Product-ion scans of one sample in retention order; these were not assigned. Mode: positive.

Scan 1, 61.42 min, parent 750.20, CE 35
| m/e | Relative intensity |
| ----- | ----- |
| 353.34 | 24 |
| 557.01 | 18 |
| 591.28 | 12 |
| 624.40 | 27 |
| 704.13 | 16 |
| 706.73 | 13 |
| 712.09 | 17 |
| 720.74 | 21 |
| 731.48 | 100 |
| 732.42 | 58 |

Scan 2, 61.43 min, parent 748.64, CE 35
| m/e | Relative intensity |
| ----- | ----- |
| 309.59 | 48 |
| 465.46 | 51 |
| 505.39 | 79 |
| 551.19 | 34 |
| 552.17 | 100 |
| 657.17 | 75 |
| 710.36 | 41 |
| 712.70 | 64 |
| 731.37 | 71 |
| 748.63 | 36 |

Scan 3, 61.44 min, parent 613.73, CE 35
| m/e | Relative intensity |
| ----- | ----- |
| 219.23 | 26 |
| 264.42 | 26 |
| 307.55 | 70 |
| 309.33 | 34 |
| 357.11 | 49 |
| 397.18 | 27 |
| 412.18 | 34 |
| 497.30 | 31 |
| 571.85 | 36 |
| 595.18 | 100 |

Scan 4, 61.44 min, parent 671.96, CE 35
| m/e | Relative intensity |
| ----- | ----- |
| 367.42 | 29 |
| 395.37 | 100 |
| 437.07 | 29 |
| 513.18 | 71 |
| 545.53 | 29 |
| 567.17 | 60 |
| 603.95 | 33 |
| 635.76 | 31 |
| 642.49 | 67 |
| 653.26 | 98 |

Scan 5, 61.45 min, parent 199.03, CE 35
| m/e | Relative intensity |
| ----- | ----- |
| 68.96 | 47 |
| 82.83 | 92 |
| 95.00 | 49 |
| 96.94 | 100 |
| 99.96 | 47 |
| 106.86 | 54 |
| 110.86 | 72 |
| 120.96 | 54 |
| 157.89 | 83 |
| 180.99 | 68 |

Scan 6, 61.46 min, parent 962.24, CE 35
| m/e | Relative intensity |
| ----- | ----- |
| 926.16 | 60 |
| 929.77 | 56 |
| 940.74 | 100 |
| 944.91 | 62 |
| 945.85 | 43 |

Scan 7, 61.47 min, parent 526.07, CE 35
| m/e | Relative intensity |
| ----- | ----- |
| 279.24 | 38 |
| 327.18 | 51 |
| 340.87 | 24 |
| 367.09 | 34 |
| 484.86 | 49 |
| 490.12 | 48 |
| 498.65 | 26 |
| 507.41 | 48 |
| 508.45 | 70 |
| 509.34 | 100 |

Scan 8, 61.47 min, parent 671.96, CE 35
| m/e | Relative intensity |
| ----- | ----- |
| 442.51 | 30 |
| 455.29 | 43 |
| 611.04 | 22 |
| 625.05 | 32 |
| 627.21 | 27 |
| 635.08 | 21 |
| 644.82 | 54 |
| 645.69 | 23 |
| 653.39 | 100 |
| 654.51 | 44 |

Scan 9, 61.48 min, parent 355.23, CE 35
| m/e | Relative intensity |
| ----- | ----- |
| 267.13 | 4 |
| 282.21 | 6 |
| 313.71 | 50 |
| 319.08 | 8 |
| 327.22 | 7 |
| 331.62 | 5 |
| 337.20 | 100 |

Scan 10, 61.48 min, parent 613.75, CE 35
| m/e | Relative intensity |
| ----- | ----- |
| 305.41 | 28 |
| 307.39 | 50 |
| 308.78 | 25 |
| 473.36 | 30 |
| 557.20 | 24 |
| 578.05 | 26 |
| 593.29 | 32 |
| 594.41 | 26 |
| 595.51 | 100 |
| 596.37 | 67 |

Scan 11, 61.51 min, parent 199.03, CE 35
| m/e | Relative intensity |
| ----- | ----- |
| 68.88 | 60 |
| 80.85 | 45 |
| 82.91 | 100 |
| 92.93 | 44 |
| 96.87 | 97 |
| 106.95 | 55 |
| 110.80 | 60 |
| 120.90 | 72 |
| 157.97 | 82 |
| 181.06 | 56 |

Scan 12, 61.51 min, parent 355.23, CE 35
| m/e | Relative intensity |
| ----- | ----- |
| 243.19 | 4 |
| 309.23 | 5 |
| 313.73 | 46 |
| 319.26 | 7 |
| 331.52 | 4 |
| 337.24 | 100 |

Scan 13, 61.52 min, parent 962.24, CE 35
| m/e | Relative intensity |
| ----- | ----- |
| 537.48 | 26 |
| 636.34 | 29 |
| 749.78 | 37 |
| 791.61 | 40 |
| 819.51 | 96 |
| 831.77 | 64 |
| 880.28 | 100 |
| 889.24 | 58 |
| 905.77 | 64 |
| 944.28 | 50 |

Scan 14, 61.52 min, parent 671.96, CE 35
| m/e | Relative intensity |
| ----- | ----- |
| 312.19 | 43 |
| 349.06 | 36 |
| 463.16 | 60 |
| 473.02 | 52 |
| 573.15 | 60 |
| 612.46 | 49 |
| 653.72 | 100 |
| 654.70 | 74 |
| 657.75 | 50 |
| 662.29 | 52 |

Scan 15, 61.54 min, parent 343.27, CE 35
| m/e | Relative intensity |
| ----- | ----- |
| 307.13 | 4 |
| 325.20 | 100 |

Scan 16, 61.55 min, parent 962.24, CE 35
| m/e | Relative intensity |
| ----- | ----- |
| 834.30 | 100 |
| 868.03 | 17 |
| 908.94 | 25 |
| 915.69 | 41 |
| 943.31 | 38 |

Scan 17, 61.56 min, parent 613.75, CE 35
| m/e | Relative intensity |
| ----- | ----- |
| 305.25 | 100 |
| 307.45 | 62 |
| 349.40 | 65 |
| 350.53 | 59 |
| 381.49 | 38 |
| 399.06 | 33 |
| 455.14 | 48 |
| 473.26 | 31 |
| 499.20 | 36 |
| 582.50 | 41 |

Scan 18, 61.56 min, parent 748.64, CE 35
| m/e | Relative intensity |
| ----- | ----- |
| 577.72 | 29 |
| 617.16 | 29 |
| 703.82 | 41 |
| 707.74 | 41 |
| 716.78 | 40 |
| 721.58 | 26 |
| 722.81 | 35 |
| 730.24 | 36 |
| 731.26 | 100 |
| 739.46 | 25 |

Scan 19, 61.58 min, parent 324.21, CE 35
| m/e | Relative intensity |
| ----- | ----- |
| 212.03 | 3 |
| 268.11 | 100 |

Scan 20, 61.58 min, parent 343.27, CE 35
| m/e | Relative intensity |
| ----- | ----- |
| 307.22 | 4 |
| 325.18 | 100 |

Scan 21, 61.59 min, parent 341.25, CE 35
| m/e | Relative intensity |
| ----- | ----- |
| 109.01 | 3 |
| 121.09 | 3 |
| 135.08 | 3 |
| 247.25 | 5 |
| 299.35 | 3 |
| 305.20 | 4 |
| 322.74 | 5 |
| 323.34 | 100 |

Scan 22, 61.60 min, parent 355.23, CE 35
| m/e | Relative intensity |
| ----- | ----- |
| 261.23 | 4 |
| 282.23 | 4 |
| 295.01 | 3 |
| 296.99 | 3 |
| 309.23 | 3 |
| 313.82 | 47 |
| 319.12 | 6 |
| 327.21 | 5 |
| 331.55 | 5 |
| 337.16 | 100 |

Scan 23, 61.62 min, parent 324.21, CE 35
| m/e | Relative intensity |
| ----- | ----- |
| 268.11 | 100 |

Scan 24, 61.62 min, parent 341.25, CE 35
| m/e | Relative intensity |
| ----- | ----- |
| 307.20 | 4 |
| 325.22 | 100 |

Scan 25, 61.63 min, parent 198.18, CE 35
| m/e | Relative intensity |
| ----- | ----- |
| 68.89 | 39 |
| 80.86 | 38 |
| 82.86 | 100 |
| 92.93 | 44 |
| 94.98 | 41 |
| 96.90 | 85 |
| 99.85 | 37 |
| 106.93 | 46 |
| 120.99 | 38 |
| 127.96 | 34 |

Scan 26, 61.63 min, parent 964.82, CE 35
| m/e | Relative intensity |
| ----- | ----- |
| 595.24 | 51 |
| 782.33 | 35 |
| 921.11 | 100 |
| 944.30 | 56 |
| 964.76 | 50 |

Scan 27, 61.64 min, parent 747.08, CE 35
| m/e | Relative intensity |
| ----- | ----- |
| 309.02 | 67 |
| 399.15 | 54 |
| 441.35 | 64 |
| 462.02 | 100 |
| 678.39 | 76 |
| 679.34 | 52 |
| 719.45 | 63 |
| 726.94 | 50 |
| 728.94 | 85 |
| 734.54 | 55 |

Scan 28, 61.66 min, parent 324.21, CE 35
| m/e | Relative intensity |
| ----- | ----- |
| 212.04 | 3 |
| 268.12 | 100 |

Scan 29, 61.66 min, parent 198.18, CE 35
| m/e | Relative intensity |
| ----- | ----- |
| 68.79 | 33 |
| 80.90 | 40 |
| 82.87 | 100 |
| 92.90 | 27 |
| 94.90 | 35 |
| 97.01 | 66 |
| 99.99 | 27 |
| 106.98 | 45 |
| 110.97 | 28 |
| 120.97 | 33 |

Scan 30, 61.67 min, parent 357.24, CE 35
| m/e | Relative intensity |
| ----- | ----- |
| 160.99 | 3 |
| 315.91 | 3 |
| 321.26 | 14 |
| 339.18 | 100 |

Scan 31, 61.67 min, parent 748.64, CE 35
| m/e | Relative intensity |
| ----- | ----- |
| 313.27 | 31 |
| 342.31 | 19 |
| 405.48 | 23 |
| 432.91 | 18 |
| 474.28 | 24 |
| 661.24 | 44 |
| 708.25 | 100 |
| 729.82 | 28 |
| 740.63 | 42 |
| 748.49 | 52 |

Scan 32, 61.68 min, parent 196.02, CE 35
| m/e | Relative intensity |
| ----- | ----- |
| 96.43 | 5 |
| 132.98 | 8 |
| 137.99 | 10 |
| 139.03 | 49 |
| 152.04 | 5 |
| 154.76 | 100 |
| 175.35 | 34 |
| 178.00 | 35 |
| 184.29 | 7 |
| 186.90 | 5 |

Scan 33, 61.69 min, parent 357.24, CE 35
| m/e | Relative intensity |
| ----- | ----- |
| 315.72 | 7 |
| 321.15 | 11 |
| 339.30 | 100 |

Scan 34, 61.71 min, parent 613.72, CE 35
| m/e | Relative intensity |
| ----- | ----- |
| 305.25 | 36 |
| 307.41 | 100 |
| 349.29 | 33 |
| 397.39 | 18 |
| 455.10 | 19 |
| 554.54 | 19 |
| 567.15 | 43 |
| 595.41 | 32 |
| 596.23 | 34 |
| 613.45 | 20 |

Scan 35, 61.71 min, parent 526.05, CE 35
| m/e | Relative intensity |
| ----- | ----- |
| 164.04 | 23 |
| 221.05 | 31 |
| 311.26 | 46 |
| 321.40 | 22 |
| 327.11 | 36 |
| 367.29 | 41 |
| 412.41 | 24 |
| 490.20 | 23 |
| 508.22 | 91 |
| 509.30 | 100 |

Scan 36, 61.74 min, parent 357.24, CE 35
| m/e | Relative intensity |
| ----- | ----- |
| 315.87 | 8 |
| 321.27 | 11 |
| 339.17 | 100 |

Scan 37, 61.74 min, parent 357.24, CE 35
| m/e | Relative intensity |
| ----- | ----- |
| 318.00 | 4 |
| 323.25 | 15 |
| 341.18 | 100 |
| 342.27 | 5 |

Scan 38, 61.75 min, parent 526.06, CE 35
| m/e | Relative intensity |
| ----- | ----- |
| 308.89 | 35 |
| 327.18 | 51 |
| 385.31 | 77 |
| 462.03 | 30 |
| 466.24 | 27 |
| 468.18 | 29 |
| 491.27 | 33 |
| 507.31 | 95 |
| 508.24 | 100 |
| 509.07 | 73 |

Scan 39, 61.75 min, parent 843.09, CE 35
| m/e | Relative intensity |
| ----- | ----- |
| 421.06 | 40 |
| 494.50 | 35 |
| 612.93 | 44 |
| 666.91 | 62 |
| 703.06 | 32 |
| 780.69 | 23 |
| 786.30 | 39 |
| 806.90 | 33 |
| 820.33 | 100 |
| 822.63 | 29 |

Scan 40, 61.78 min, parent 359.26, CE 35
| m/e | Relative intensity |
| ----- | ----- |
| 247.16 | 4 |
| 251.14 | 4 |
| 255.31 | 5 |
| 271.12 | 6 |
| 317.01 | 3 |
| 318.03 | 8 |
| 323.23 | 13 |
| 341.17 | 100 |
| 342.98 | 3 |

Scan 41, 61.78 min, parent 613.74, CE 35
| m/e | Relative intensity |
| ----- | ----- |
| 305.57 | 29 |
| 306.32 | 28 |
| 307.38 | 28 |
| 308.79 | 31 |
| 397.06 | 34 |
| 540.56 | 48 |
| 567.36 | 39 |
| 587.59 | 41 |
| 595.01 | 100 |
| 604.56 | 27 |

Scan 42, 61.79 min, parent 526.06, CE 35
| m/e | Relative intensity |
| ----- | ----- |
| 327.18 | 25 |
| 342.21 | 31 |
| 367.06 | 58 |
| 385.19 | 36 |
| 476.22 | 20 |
| 480.19 | 22 |
| 507.49 | 51 |
| 508.49 | 100 |
| 509.25 | 62 |
| 525.82 | 30 |

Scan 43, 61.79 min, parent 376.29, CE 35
| m/e | Relative intensity |
| ----- | ----- |
| 292.25 | 17 |
| 305.27 | 28 |
| 327.08 | 18 |
| 335.00 | 28 |
| 339.93 | 15 |
| 340.92 | 53 |
| 352.68 | 16 |
| 354.31 | 16 |
| 358.24 | 100 |
| 359.07 | 64 |

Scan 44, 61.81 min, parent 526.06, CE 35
| m/e | Relative intensity |
| ----- | ----- |
| 237.23 | 17 |
| 326.91 | 27 |
| 366.98 | 67 |
| 385.22 | 27 |
| 457.14 | 25 |
| 503.27 | 16 |
| 507.28 | 31 |
| 508.31 | 97 |
| 509.25 | 100 |
| 516.34 | 18 |

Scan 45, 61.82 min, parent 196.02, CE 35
| m/e | Relative intensity |
| ----- | ----- |
| 135.82 | 5 |
| 137.09 | 6 |
| 138.05 | 17 |
| 139.00 | 40 |
| 151.93 | 10 |
| 154.90 | 100 |
| 172.84 | 6 |
| 175.45 | 12 |
| 178.07 | 23 |
| 184.23 | 17 |

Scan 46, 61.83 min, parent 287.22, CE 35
| m/e | Relative intensity |
| ----- | ----- |
| 122.97 | 7 |
| 177.01 | 8 |
| 198.98 | 7 |
| 230.99 | 8 |
| 245.59 | 10 |
| 251.13 | 6 |
| 255.20 | 21 |
| 259.07 | 7 |
| 269.14 | 100 |
| 270.22 | 5 |

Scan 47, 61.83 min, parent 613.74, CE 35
| m/e | Relative intensity |
| ----- | ----- |
| 305.32 | 32 |
| 306.40 | 52 |
| 307.29 | 94 |
| 349.24 | 46 |
| 415.29 | 63 |
| 454.92 | 72 |
| 567.04 | 35 |
| 580.87 | 44 |
| 595.28 | 100 |
| 596.10 | 48 |

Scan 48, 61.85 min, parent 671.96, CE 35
| m/e | Relative intensity |
| ----- | ----- |
| 415.23 | 73 |
| 418.13 | 38 |
| 455.16 | 74 |
| 512.97 | 100 |
| 567.30 | 51 |
| 594.02 | 33 |
| 630.67 | 47 |
| 637.16 | 32 |
| 643.50 | 29 |
| 653.58 | 67 |

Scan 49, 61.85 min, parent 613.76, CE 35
| m/e | Relative intensity |
| ----- | ----- |
| 307.38 | 100 |
| 349.50 | 75 |
| 415.07 | 53 |
| 517.17 | 56 |
| 564.31 | 45 |
| 567.20 | 48 |
| 572.74 | 60 |
| 583.78 | 43 |
| 595.18 | 87 |
| 604.73 | 50 |

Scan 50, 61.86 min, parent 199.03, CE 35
| m/e | Relative intensity |
| ----- | ----- |
| 68.89 | 46 |
| 80.87 | 48 |
| 82.87 | 100 |
| 92.91 | 39 |
| 94.97 | 47 |
| 96.93 | 69 |
| 106.92 | 38 |
| 110.96 | 77 |
| 157.99 | 80 |
| 181.02 | 63 |

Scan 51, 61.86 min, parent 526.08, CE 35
| m/e | Relative intensity |
| ----- | ----- |
| 296.39 | 19 |
| 327.34 | 14 |
| 339.32 | 23 |
| 367.18 | 38 |
| 465.32 | 15 |
| 480.46 | 18 |
| 484.73 | 35 |
| 490.21 | 13 |
| 507.97 | 100 |
| 509.24 | 51 |

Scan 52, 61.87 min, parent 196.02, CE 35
| m/e | Relative intensity |
| ----- | ----- |
| 83.88 | 6 |
| 88.95 | 7 |
| 94.96 | 7 |
| 136.19 | 6 |
| 137.15 | 7 |
| 139.00 | 40 |
| 154.88 | 100 |
| 161.01 | 6 |
| 175.41 | 22 |
| 178.12 | 54 |

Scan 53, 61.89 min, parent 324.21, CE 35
| m/e | Relative intensity |
| ----- | ----- |
| 247.21 | 4 |
| 266.99 | 4 |
| 268.18 | 44 |
| 269.20 | 100 |
| 306.62 | 4 |
| 307.28 | 19 |
| 308.29 | 3 |

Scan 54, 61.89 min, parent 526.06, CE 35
| m/e | Relative intensity |
| ----- | ----- |
| 223.28 | 18 |
| 350.48 | 30 |
| 353.76 | 22 |
| 367.11 | 37 |
| 385.26 | 23 |
| 476.40 | 15 |
| 480.71 | 14 |
| 481.45 | 15 |
| 507.90 | 61 |
| 509.06 | 100 |

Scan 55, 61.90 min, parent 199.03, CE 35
| m/e | Relative intensity |
| ----- | ----- |
| 68.82 | 39 |
| 80.83 | 47 |
| 82.94 | 65 |
| 94.89 | 38 |
| 96.94 | 68 |
| 106.90 | 42 |
| 110.98 | 63 |
| 120.94 | 44 |
| 157.83 | 100 |
| 181.11 | 46 |

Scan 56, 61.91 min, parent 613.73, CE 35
| m/e | Relative intensity |
| ----- | ----- |
| 305.09 | 28 |
| 306.50 | 25 |
| 307.49 | 35 |
| 411.40 | 45 |
| 455.09 | 19 |
| 553.79 | 24 |
| 568.30 | 59 |
| 595.39 | 100 |
| 601.16 | 41 |
| 604.14 | 34 |

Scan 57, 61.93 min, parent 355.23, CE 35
| m/e | Relative intensity |
| ----- | ----- |
| 267.04 | 3 |
| 297.18 | 3 |
| 313.78 | 57 |
| 319.24 | 4 |
| 327.20 | 4 |
| 331.75 | 7 |
| 337.22 | 100 |
| 338.00 | 4 |

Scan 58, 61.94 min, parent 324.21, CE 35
| m/e | Relative intensity |
| ----- | ----- |
| 213.04 | 3 |
| 266.95 | 3 |
| 268.14 | 33 |
| 269.11 | 100 |
| 289.19 | 4 |
| 307.11 | 22 |

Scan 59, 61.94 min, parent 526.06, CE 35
| m/e | Relative intensity |
| ----- | ----- |
| 327.18 | 26 |
| 367.14 | 29 |
| 385.29 | 21 |
| 423.12 | 22 |
| 452.44 | 23 |
| 481.57 | 25 |
| 490.23 | 26 |
| 507.58 | 69 |
| 508.85 | 100 |
| 513.59 | 27 |

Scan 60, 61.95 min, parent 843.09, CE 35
| m/e | Relative intensity |
| ----- | ----- |
| 336.98 | 26 |
| 681.44 | 45 |
| 684.09 | 40 |
| 779.41 | 19 |
| 796.23 | 22 |
| 809.63 | 34 |
| 815.06 | 78 |
| 824.16 | 100 |
| 824.82 | 18 |
| 825.46 | 20 |

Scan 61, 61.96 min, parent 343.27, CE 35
| m/e | Relative intensity |
| ----- | ----- |
| 307.20 | 6 |
| 325.22 | 100 |

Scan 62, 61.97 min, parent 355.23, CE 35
| m/e | Relative intensity |
| ----- | ----- |
| 267.13 | 4 |
| 282.35 | 4 |
| 309.27 | 6 |
| 313.79 | 56 |
| 319.27 | 3 |
| 327.28 | 5 |
| 331.68 | 5 |
| 337.26 | 100 |

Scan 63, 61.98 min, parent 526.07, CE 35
| m/e | Relative intensity |
| ----- | ----- |
| 177.16 | 20 |
| 220.93 | 20 |
| 309.12 | 19 |
| 356.14 | 14 |
| 385.26 | 32 |
| 479.20 | 13 |
| 484.83 | 14 |
| 498.71 | 19 |
| 508.19 | 66 |
| 509.13 | 100 |

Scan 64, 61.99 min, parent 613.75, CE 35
| m/e | Relative intensity |
| ----- | ----- |
| 306.54 | 60 |
| 307.40 | 44 |
| 349.29 | 43 |
| 454.97 | 56 |
| 517.09 | 60 |
| 555.21 | 55 |
| 595.08 | 100 |
| 596.17 | 74 |
| 598.22 | 61 |
| 604.93 | 52 |

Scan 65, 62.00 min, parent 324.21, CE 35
| m/e | Relative intensity |
| ----- | ----- |
| 212.07 | 3 |
| 268.10 | 100 |

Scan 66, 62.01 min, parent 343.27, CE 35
| m/e | Relative intensity |
| ----- | ----- |
| 307.16 | 3 |
| 325.22 | 100 |

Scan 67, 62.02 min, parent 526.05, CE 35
| m/e | Relative intensity |
| ----- | ----- |
| 295.26 | 11 |
| 325.08 | 9 |
| 327.24 | 11 |
| 367.09 | 10 |
| 400.90 | 9 |
| 471.38 | 10 |
| 498.93 | 10 |
| 507.17 | 16 |
| 508.24 | 100 |
| 509.15 | 31 |

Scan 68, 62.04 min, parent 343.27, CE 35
| m/e | Relative intensity |
| ----- | ----- |
| 307.17 | 4 |
| 325.21 | 100 |

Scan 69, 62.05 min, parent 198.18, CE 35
| m/e | Relative intensity |
| ----- | ----- |
| 68.85 | 42 |
| 80.89 | 45 |
| 82.90 | 80 |
| 92.87 | 50 |
| 94.86 | 50 |
| 96.96 | 100 |
| 99.89 | 31 |
| 106.90 | 51 |
| 114.00 | 33 |
| 120.91 | 57 |

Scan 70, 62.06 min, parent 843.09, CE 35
| m/e | Relative intensity |
| ----- | ----- |
| 289.37 | 26 |
| 684.46 | 38 |
| 730.98 | 41 |
| 737.53 | 50 |
| 779.12 | 19 |
| 805.71 | 43 |
| 808.78 | 98 |
| 824.30 | 100 |
| 826.78 | 32 |
| 837.13 | 55 |

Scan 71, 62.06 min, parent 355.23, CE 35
| m/e | Relative intensity |
| ----- | ----- |
| 267.09 | 4 |
| 313.78 | 56 |
| 319.34 | 5 |
| 327.16 | 5 |
| 331.84 | 8 |
| 337.21 | 100 |

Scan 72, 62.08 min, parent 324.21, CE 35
| m/e | Relative intensity |
| ----- | ----- |
| 268.09 | 100 |

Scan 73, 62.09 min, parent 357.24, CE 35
| m/e | Relative intensity |
| ----- | ----- |
| 315.85 | 10 |
| 321.24 | 7 |
| 339.27 | 100 |

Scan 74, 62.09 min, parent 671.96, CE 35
| m/e | Relative intensity |
| ----- | ----- |
| 282.85 | 29 |
| 397.21 | 38 |
| 439.28 | 34 |
| 455.21 | 58 |
| 473.22 | 83 |
| 508.21 | 30 |
| 624.05 | 39 |
| 625.44 | 34 |
| 650.52 | 100 |
| 653.76 | 35 |

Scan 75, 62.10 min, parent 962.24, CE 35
| m/e | Relative intensity |
| ----- | ----- |
| 538.87 | 100 |
| 649.59 | 96 |
| 681.58 | 95 |
| 722.46 | 44 |
| 898.69 | 90 |
| 924.02 | 66 |
| 942.10 | 53 |
| 943.77 | 42 |
| 944.92 | 35 |
| 962.21 | 81 |

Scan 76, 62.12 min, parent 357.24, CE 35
| m/e | Relative intensity |
| ----- | ----- |
| 315.77 | 7 |
| 321.16 | 12 |
| 339.27 | 100 |

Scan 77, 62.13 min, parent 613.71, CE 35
| m/e | Relative intensity |
| ----- | ----- |
| 305.41 | 43 |
| 307.13 | 100 |
| 308.28 | 38 |
| 349.49 | 34 |
| 455.15 | 43 |
| 509.70 | 44 |
| 544.21 | 31 |
| 549.98 | 34 |
| 595.29 | 80 |
| 595.93 | 39 |

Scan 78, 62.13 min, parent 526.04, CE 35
| m/e | Relative intensity |
| ----- | ----- |
| 323.17 | 28 |
| 327.17 | 55 |
| 367.18 | 100 |
| 385.24 | 86 |
| 397.41 | 24 |
| 398.24 | 34 |
| 484.64 | 23 |
| 507.24 | 36 |
| 508.22 | 95 |
| 508.99 | 86 |

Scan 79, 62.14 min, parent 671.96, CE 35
| m/e | Relative intensity |
| ----- | ----- |
| 309.11 | 60 |
| 396.68 | 53 |
| 397.35 | 52 |
| 455.25 | 59 |
| 473.14 | 65 |
| 477.04 | 50 |
| 506.21 | 100 |
| 634.31 | 55 |
| 635.89 | 70 |
| 644.32 | 71 |

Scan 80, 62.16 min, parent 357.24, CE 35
| m/e | Relative intensity |
| ----- | ----- |
| 315.76 | 6 |
| 321.27 | 11 |
| 339.27 | 100 |

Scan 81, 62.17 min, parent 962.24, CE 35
| m/e | Relative intensity |
| ----- | ----- |
| 745.03 | 28 |
| 857.71 | 33 |
| 882.52 | 45 |
| 904.49 | 96 |
| 905.83 | 32 |
| 915.74 | 24 |
| 922.34 | 100 |
| 941.65 | 62 |
| 944.21 | 69 |
| 947.54 | 60 |

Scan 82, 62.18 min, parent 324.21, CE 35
| m/e | Relative intensity |
| ----- | ----- |
| 213.12 | 3 |
| 247.07 | 4 |
| 267.46 | 4 |
| 268.21 | 38 |
| 269.12 | 100 |
| 307.15 | 21 |
| 308.40 | 3 |

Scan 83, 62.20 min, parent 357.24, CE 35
| m/e | Relative intensity |
| ----- | ----- |
| 247.26 | 6 |
| 315.38 | 4 |
| 317.24 | 5 |
| 323.26 | 18 |
| 341.23 | 100 |
| 344.08 | 6 |
| 349.84 | 4 |
| 351.26 | 3 |

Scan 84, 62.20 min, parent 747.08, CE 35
| m/e | Relative intensity |
| ----- | ----- |
| 257.16 | 100 |
| 433.30 | 57 |
| 547.81 | 53 |
| 587.54 | 69 |
| 588.30 | 84 |
| 638.38 | 81 |
| 688.46 | 81 |
| 707.90 | 91 |
| 728.18 | 68 |
| 729.31 | 65 |

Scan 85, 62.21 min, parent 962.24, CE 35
| m/e | Relative intensity |
| ----- | ----- |
| 756.39 | 21 |
| 830.72 | 100 |
| 832.16 | 33 |
| 886.39 | 46 |
| 891.88 | 24 |
| 915.96 | 74 |

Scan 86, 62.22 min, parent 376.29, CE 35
| m/e | Relative intensity |
| ----- | ----- |
| 305.44 | 60 |
| 308.26 | 36 |
| 313.31 | 32 |
| 327.03 | 46 |
| 334.80 | 47 |
| 340.27 | 43 |
| 341.28 | 40 |
| 349.84 | 31 |
| 358.20 | 82 |
| 359.14 | 100 |

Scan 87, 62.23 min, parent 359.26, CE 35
| m/e | Relative intensity |
| ----- | ----- |
| 245.23 | 4 |
| 251.27 | 4 |
| 265.25 | 7 |
| 312.92 | 6 |
| 317.89 | 5 |
| 323.26 | 24 |
| 330.91 | 4 |
| 338.93 | 4 |
| 341.17 | 100 |
| 344.13 | 4 |

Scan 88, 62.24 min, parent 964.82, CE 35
| m/e | Relative intensity |
| ----- | ----- |
| 318.76 | 29 |
| 501.25 | 100 |
| 905.40 | 23 |
| 919.33 | 54 |
| 928.90 | 28 |

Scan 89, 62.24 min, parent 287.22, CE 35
| m/e | Relative intensity |
| ----- | ----- |
| 149.04 | 10 |
| 158.94 | 8 |
| 162.98 | 5 |
| 174.99 | 7 |
| 227.00 | 5 |
| 229.19 | 9 |
| 246.09 | 5 |
| 251.14 | 7 |
| 255.13 | 20 |
| 269.20 | 100 |

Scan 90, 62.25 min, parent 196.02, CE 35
| m/e | Relative intensity |
| ----- | ----- |
| 94.98 | 9 |
| 138.41 | 15 |
| 139.01 | 38 |
| 151.98 | 7 |
| 154.88 | 100 |
| 161.21 | 7 |
| 172.75 | 7 |
| 175.28 | 20 |
| 178.11 | 15 |
| 184.20 | 19 |

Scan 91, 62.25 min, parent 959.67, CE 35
| m/e | Relative intensity |
| ----- | ----- |
| 677.71 | 21 |
| 679.31 | 14 |
| 681.54 | 33 |
| 753.33 | 22 |
| 901.38 | 31 |
| 902.11 | 16 |
| 912.69 | 24 |
| 940.93 | 81 |
| 959.31 | 100 |

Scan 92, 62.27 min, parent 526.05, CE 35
| m/e | Relative intensity |
| ----- | ----- |
| 176.96 | 24 |
| 309.11 | 45 |
| 327.40 | 21 |
| 367.07 | 100 |
| 385.25 | 33 |
| 410.10 | 34 |
| 489.47 | 26 |
| 498.90 | 44 |
| 508.62 | 80 |
| 510.20 | 41 |

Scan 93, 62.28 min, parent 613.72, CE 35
| m/e | Relative intensity |
| ----- | ----- |
| 306.60 | 64 |
| 307.67 | 100 |
| 308.36 | 81 |
| 349.36 | 40 |
| 415.23 | 47 |
| 553.14 | 60 |
| 566.22 | 37 |
| 595.81 | 67 |
| 596.94 | 44 |
| 598.15 | 38 |

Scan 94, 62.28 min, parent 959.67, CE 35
| m/e | Relative intensity |
| ----- | ----- |
| 530.60 | 62 |
| 635.72 | 92 |
| 884.99 | 100 |
| 917.85 | 50 |
| 941.87 | 43 |

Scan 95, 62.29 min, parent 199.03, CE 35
| m/e | Relative intensity |
| ----- | ----- |
| 80.91 | 50 |
| 82.82 | 100 |
| 92.92 | 36 |
| 94.91 | 48 |
| 96.92 | 97 |
| 106.97 | 64 |
| 110.89 | 45 |
| 121.01 | 52 |
| 157.85 | 94 |
| 181.12 | 51 |

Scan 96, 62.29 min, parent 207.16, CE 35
| m/e | Relative intensity |
| ----- | ----- |
| 88.89 | 19 |
| 132.89 | 50 |
| 144.92 | 37 |
| 148.95 | 4 |
| 150.90 | 100 |
| 162.84 | 3 |
| 164.84 | 6 |
| 165.87 | 12 |
| 179.06 | 9 |
| 189.03 | 18 |

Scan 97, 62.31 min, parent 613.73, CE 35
| m/e | Relative intensity |
| ----- | ----- |
| 306.24 | 38 |
| 307.39 | 44 |
| 308.11 | 34 |
| 349.39 | 100 |
| 415.09 | 28 |
| 567.15 | 70 |
| 569.17 | 34 |
| 577.35 | 19 |
| 578.30 | 20 |
| 595.49 | 80 |

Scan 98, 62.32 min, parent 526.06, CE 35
| m/e | Relative intensity |
| ----- | ----- |
| 221.13 | 25 |
| 265.21 | 20 |
| 327.20 | 47 |
| 366.37 | 63 |
| 367.23 | 100 |
| 385.31 | 52 |
| 438.29 | 22 |
| 507.13 | 49 |
| 508.53 | 75 |
| 509.29 | 43 |

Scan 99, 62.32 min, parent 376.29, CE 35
| m/e | Relative intensity |
| ----- | ----- |
| 195.00 | 15 |
| 305.31 | 29 |
| 308.42 | 30 |
| 327.22 | 49 |
| 330.71 | 27 |
| 334.98 | 51 |
| 340.19 | 25 |
| 341.21 | 55 |
| 358.15 | 100 |
| 359.12 | 68 |

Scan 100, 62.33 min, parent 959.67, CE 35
| m/e | Relative intensity |
| ----- | ----- |
| 325.02 | 39 |
| 569.45 | 42 |
| 648.54 | 47 |
| 875.05 | 21 |
| 913.17 | 16 |
| 925.61 | 18 |
| 935.56 | 80 |
| 941.21 | 100 |
| 942.42 | 23 |

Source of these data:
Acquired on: LTQ-FT (Thermo Fisher Scientific)
Sample: blank injection
Data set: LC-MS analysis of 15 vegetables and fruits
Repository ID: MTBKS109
